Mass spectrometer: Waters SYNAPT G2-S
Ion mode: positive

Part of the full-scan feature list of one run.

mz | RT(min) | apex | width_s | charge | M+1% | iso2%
411.268 | 15.78 | 6.2e2 | 33 | - | - | -
389.180 | 15.78 | 6.1e2 | 40 | - | - | -
373.232 | 15.78 | 5.7e2 | 5 | - | - | -
171.113 | 15.79 | 1.1e3 | 26 | - | - | -
365.224 | 15.79 | 1.0e3 | 9 | - | - | -
503.275 | 15.79 | 8.5e2 | 13 | - | - | -
255.188 | 15.79 | 7.3e2 | 15 | - | - | -
290.708 | 15.79 | 6.5e2 | 12 | - | - | -
302.178 | 15.80 | 1.1e3 | 6 | - | - | -
559.315 | 15.80 | 1.0e3 | 11 | - | - | -
711.067 | 15.80 | 8.4e2 | 36 | - | - | -
320.232 | 15.80 | 8.1e2 | 28 | - | - | -
316.233 | 15.80 | 7.5e2 | 6 | - | - | -
520.288 | 15.80 | 6.5e2 | 30 | - | - | -
380.229 | 15.80 | 6.3e2 | 4 | - | - | -
234.112 | 15.80 | 6.0e2 | 32 | - | - | -
337.216 | 15.82 | 7.3e2 | 12 | - | - | -
379.731 | 15.82 | 6.8e2 | 34 | - | - | -
200.128 | 15.82 | 5.9e2 | 27 | - | - | -
514.316 | 15.82 | 5.9e2 | 16 | - | - | -
350.243 | 15.83 | 1.2e3 | 35 | - | - | -
432.251 | 15.83 | 1.1e3 | 3 | - | - | -
292.140 | 15.83 | 9.5e2 | 9 | - | - | -
554.056 | 15.83 | 9.0e2 | 6 | - | - | -
648.383 | 15.83 | 9.0e2 | 6 | - | - | -
478.263 | 15.83 | 8.3e2 | 26 | - | - | -
371.231 | 15.83 | 8.0e2 | 33 | - | - | -
245.644 | 15.83 | 7.3e2 | 3 | - | - | -
309.237 | 15.83 | 7.1e2 | 25 | - | - | -
315.137 | 15.83 | 7.0e2 | 19 | - | - | -
425.238 | 15.83 | 6.0e2 | 29 | 2 | 64 | -
407.758 | 15.83 | 5.9e2 | 4 | - | - | -
281.051 | 15.83 | 1.1e3 | 26 | - | - | -
376.242 | 15.83 | 9.9e2 | 14 | - | - | -
227.175 | 15.83 | 9.0e2 | 9 | - | - | -
199.162 | 15.83 | 6.0e2 | 26 | - | - | -
410.267 | 15.85 | 1.1e3 | 10 | - | - | -
360.192 | 15.85 | 6.4e2 | 7 | - | - | -
559.304 | 15.99 | 6.6e2 | 4 | - | - | -
605.058 | 15.99 | 6.2e2 | 1 | - | - | -
